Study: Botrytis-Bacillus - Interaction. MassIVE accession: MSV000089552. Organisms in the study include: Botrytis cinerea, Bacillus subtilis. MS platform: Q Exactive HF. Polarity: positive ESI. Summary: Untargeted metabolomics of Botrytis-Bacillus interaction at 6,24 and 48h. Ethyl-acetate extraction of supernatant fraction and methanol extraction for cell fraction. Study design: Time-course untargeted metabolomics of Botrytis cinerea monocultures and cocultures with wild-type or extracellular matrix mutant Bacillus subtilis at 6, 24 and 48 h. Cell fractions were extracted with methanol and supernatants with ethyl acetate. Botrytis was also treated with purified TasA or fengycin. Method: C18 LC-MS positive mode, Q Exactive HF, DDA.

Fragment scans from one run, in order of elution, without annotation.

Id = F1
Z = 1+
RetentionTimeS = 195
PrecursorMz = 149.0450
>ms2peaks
91.0580 : 100.0
149.0452 : 54.0
73.0473 : 46.0
93.0369 : 40.2
121.0285 : 32.2
75.0268 : 29.2
115.9707 : 25.2
61.9041 : 12.7
//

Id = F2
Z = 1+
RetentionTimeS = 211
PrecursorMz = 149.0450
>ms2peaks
91.0580 : 100.0
73.0474 : 65.6
149.0449 : 64.3
121.0287 : 50.8
93.0369 : 45.9
75.0268 : 30.0
115.9707 : 18.4
65.0389 : 16.7
121.1008 : 13.0
139.1095 : 11.0
//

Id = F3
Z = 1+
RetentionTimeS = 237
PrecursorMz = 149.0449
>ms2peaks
91.0579 : 100.0
149.0451 : 55.8
121.0288 : 46.6
73.0474 : 42.0
93.0370 : 40.3
75.0267 : 25.1
93.0699 : 18.5
65.0393 : 14.2
124.8642 : 9.1
77.9249 : 8.8
//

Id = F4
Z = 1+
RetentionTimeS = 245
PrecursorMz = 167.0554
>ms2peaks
167.0558 : 100.0
149.0589 : 73.7
121.1009 : 59.8
139.1226 : 53.4
107.0858 : 50.6
93.0705 : 47.2
105.0143 : 47.0
83.0862 : 43.6
55.0552 : 42.0
//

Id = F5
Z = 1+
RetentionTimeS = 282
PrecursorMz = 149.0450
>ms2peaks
91.0578 : 100.0
121.0287 : 68.4
93.0373 : 53.4
149.0450 : 50.0
73.0474 : 39.3
75.0267 : 29.9
65.0392 : 23.3
//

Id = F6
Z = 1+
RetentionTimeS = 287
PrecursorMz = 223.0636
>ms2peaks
223.0634 : 100.0
91.0578 : 82.0
209.0119 : 32.4
112.8570 : 25.3
//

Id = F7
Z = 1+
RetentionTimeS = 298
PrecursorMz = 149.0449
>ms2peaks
91.0579 : 100.0
121.0284 : 51.4
93.0373 : 48.3
149.0451 : 46.8
73.0473 : 46.4
121.0391 : 23.3
75.0267 : 22.7
65.0393 : 15.7
//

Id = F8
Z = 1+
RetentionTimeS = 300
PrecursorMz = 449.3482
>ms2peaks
74.0970 : 100.0
376.2591 : 99.0
57.0706 : 12.0
302.1861 : 7.4
293.1858 : 4.4
292.2017 : 3.2
449.3487 : 2.7
209.1286 : 2.6
//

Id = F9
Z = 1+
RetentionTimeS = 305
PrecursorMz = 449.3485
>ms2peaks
74.0971 : 100.0
376.2595 : 98.3
57.0706 : 11.2
302.1859 : 7.2
293.1870 : 3.4
292.2019 : 3.3
449.3477 : 2.6
209.1284 : 2.1
//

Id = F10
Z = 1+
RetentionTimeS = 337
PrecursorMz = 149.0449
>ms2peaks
121.0288 : 100.0
91.0579 : 63.7
149.0452 : 35.9
73.0473 : 34.5
93.0369 : 29.5
75.0267 : 23.6
65.0394 : 23.2
121.0392 : 19.6
94.9267 : 7.8
//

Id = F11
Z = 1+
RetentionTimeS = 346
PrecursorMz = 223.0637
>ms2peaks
219.1085 : 100.0
219.0815 : 46.2
91.0578 : 39.2
223.0625 : 30.1
207.0334 : 20.4
164.2069 : 15.9
110.1074 : 15.8
//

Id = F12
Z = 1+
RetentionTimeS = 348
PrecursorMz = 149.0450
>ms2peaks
91.0581 : 100.0
121.0286 : 88.0
149.0443 : 73.6
73.0474 : 46.4
121.0391 : 31.1
93.0377 : 28.1
65.0393 : 28.1
93.0704 : 27.4
75.0266 : 22.3
107.0600 : 15.5
69.0997 : 14.7
//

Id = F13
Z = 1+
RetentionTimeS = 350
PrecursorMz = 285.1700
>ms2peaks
171.0140 : 100.0
155.0191 : 18.8
237.0974 : 16.6
153.0035 : 9.0
220.1980 : 7.4
221.1019 : 5.3
194.0298 : 2.3
//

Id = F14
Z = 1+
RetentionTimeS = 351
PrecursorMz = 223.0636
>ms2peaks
149.0234 : 100.0
223.0638 : 22.3
57.0706 : 19.1
91.0578 : 18.2
69.0708 : 10.6
115.8763 : 10.0
142.8764 : 9.9
194.0015 : 9.1
62.8998 : 8.4
//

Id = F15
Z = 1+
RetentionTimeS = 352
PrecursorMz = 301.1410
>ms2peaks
301.1409 : 100.0
217.8072 : 66.3
165.9786 : 57.4
84.0810 : 9.7
120.1631 : 5.6
//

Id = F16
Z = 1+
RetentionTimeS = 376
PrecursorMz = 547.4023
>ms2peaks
74.0970 : 100.0
362.1876 : 19.9
57.0706 : 12.7
306.1252 : 12.5
418.2503 : 9.0
250.0628 : 6.0
474.3140 : 3.0
//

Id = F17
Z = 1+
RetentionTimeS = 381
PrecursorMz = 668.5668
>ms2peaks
74.0971 : 100.0
217.8583 : 51.1
57.0706 : 12.1
303.3141 : 5.8
332.3416 : 4.6
353.0487 : 4.5
435.8855 : 4.2
//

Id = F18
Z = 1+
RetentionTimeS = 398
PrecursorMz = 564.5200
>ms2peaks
74.0971 : 100.0
57.0704 : 13.1
224.2493 : 10.8
56.9381 : 4.8
//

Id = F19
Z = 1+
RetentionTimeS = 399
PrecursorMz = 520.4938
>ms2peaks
74.0971 : 100.0
218.2702 : 17.0
57.0706 : 13.6
218.2445 : 3.7
303.3237 : 3.6
247.8456 : 2.2
177.0648 : 2.1
239.8256 : 2.1
313.6694 : 2.0
//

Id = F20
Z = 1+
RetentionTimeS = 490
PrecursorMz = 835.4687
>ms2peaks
198.9744 : 100.0
767.4803 : 58.9
198.9543 : 7.2
303.3328 : 5.2
216.9861 : 5.1
696.3477 : 4.6
259.8630 : 4.2
575.0022 : 4.1
556.8378 : 4.0
232.8410 : 3.9
210.0529 : 3.9
//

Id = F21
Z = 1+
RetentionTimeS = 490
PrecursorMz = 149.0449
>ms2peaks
91.0575 : 100.0
149.0445 : 64.7
121.0286 : 60.8
74.0899 : 26.7
93.0371 : 25.3
//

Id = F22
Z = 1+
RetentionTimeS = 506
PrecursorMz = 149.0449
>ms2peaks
91.0578 : 100.0
121.0286 : 51.0
149.0450 : 47.9
73.0474 : 44.5
93.0372 : 37.1
75.0268 : 24.6
107.9060 : 20.7
72.9374 : 20.0
115.9700 : 20.0
131.9742 : 18.6
65.0393 : 16.6
90.9982 : 16.3
113.9643 : 15.5
//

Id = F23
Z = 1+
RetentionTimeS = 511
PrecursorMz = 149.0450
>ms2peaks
91.0579 : 100.0
149.0448 : 58.3
73.0474 : 50.2
93.0368 : 49.7
121.0286 : 43.9
115.9703 : 31.8
138.9869 : 24.2
107.9065 : 23.7
75.0268 : 22.9
105.9778 : 12.3
72.9376 : 11.9
//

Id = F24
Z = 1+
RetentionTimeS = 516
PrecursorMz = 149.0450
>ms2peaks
91.0580 : 100.0
73.0473 : 56.0
149.0449 : 54.5
93.0369 : 39.6
75.0267 : 35.2
107.9064 : 35.2
115.9701 : 32.6
121.0283 : 26.3
143.9271 : 25.6
113.9642 : 21.3
72.9376 : 21.2
116.9664 : 17.8
138.9867 : 16.0
131.9746 : 15.4
//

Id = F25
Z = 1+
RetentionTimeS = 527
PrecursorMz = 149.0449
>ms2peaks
91.0579 : 100.0
149.0451 : 50.7
93.0370 : 46.0
73.0473 : 40.8
143.9269 : 34.2
115.9705 : 34.0
121.0285 : 32.9
75.0266 : 32.5
107.9063 : 29.9
116.9664 : 24.0
138.9858 : 18.0
131.9739 : 15.4
139.9820 : 13.8
112.0326 : 10.6
//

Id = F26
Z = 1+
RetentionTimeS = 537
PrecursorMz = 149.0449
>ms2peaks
91.0579 : 100.0
149.0443 : 55.9
93.0372 : 44.3
73.0473 : 36.5
115.9703 : 34.3
121.0284 : 22.7
143.9276 : 22.2
138.9866 : 21.5
107.9069 : 20.7
75.0267 : 18.2
121.0391 : 13.2
79.9494 : 11.9
124.1151 : 9.6
144.9074 : 9.3
//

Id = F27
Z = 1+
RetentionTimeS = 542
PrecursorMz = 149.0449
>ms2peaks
91.0580 : 100.0
93.0372 : 64.5
149.0444 : 60.4
73.0473 : 54.1
121.0289 : 39.5
75.0267 : 35.2
115.9702 : 27.7
143.9273 : 22.5
107.9060 : 18.0
116.9665 : 17.8
//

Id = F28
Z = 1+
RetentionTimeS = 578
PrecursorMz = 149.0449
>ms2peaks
91.0580 : 100.0
149.0448 : 62.6
93.0373 : 50.0
121.0286 : 37.9
73.0472 : 36.3
75.0266 : 33.9
115.9699 : 15.4
65.0392 : 10.4
121.0382 : 10.2
114.0948 : 9.1
108.8484 : 8.8
//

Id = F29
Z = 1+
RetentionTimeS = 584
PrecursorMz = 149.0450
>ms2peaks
91.0579 : 100.0
73.0473 : 54.5
93.0373 : 53.5
149.0446 : 53.3
75.0269 : 33.0
121.0285 : 28.3
115.9701 : 14.6
116.9664 : 14.3
121.0644 : 10.5
59.0878 : 8.0
//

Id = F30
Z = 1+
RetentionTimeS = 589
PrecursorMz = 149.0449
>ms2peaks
91.0578 : 100.0
149.0449 : 65.8
73.0474 : 44.2
93.0373 : 42.0
121.0287 : 37.4
75.0268 : 24.3
65.0392 : 11.9
116.9669 : 11.5
138.9858 : 11.4
121.0391 : 8.3
//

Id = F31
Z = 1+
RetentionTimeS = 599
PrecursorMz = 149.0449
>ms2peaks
91.0579 : 100.0
149.0449 : 69.8
93.0374 : 64.8
73.0476 : 55.7
75.0267 : 35.4
115.9702 : 25.1
121.0286 : 21.4
65.0392 : 11.2
79.9493 : 10.5
91.0851 : 10.1
121.0391 : 9.9
79.9747 : 9.1
103.9430 : 8.8
//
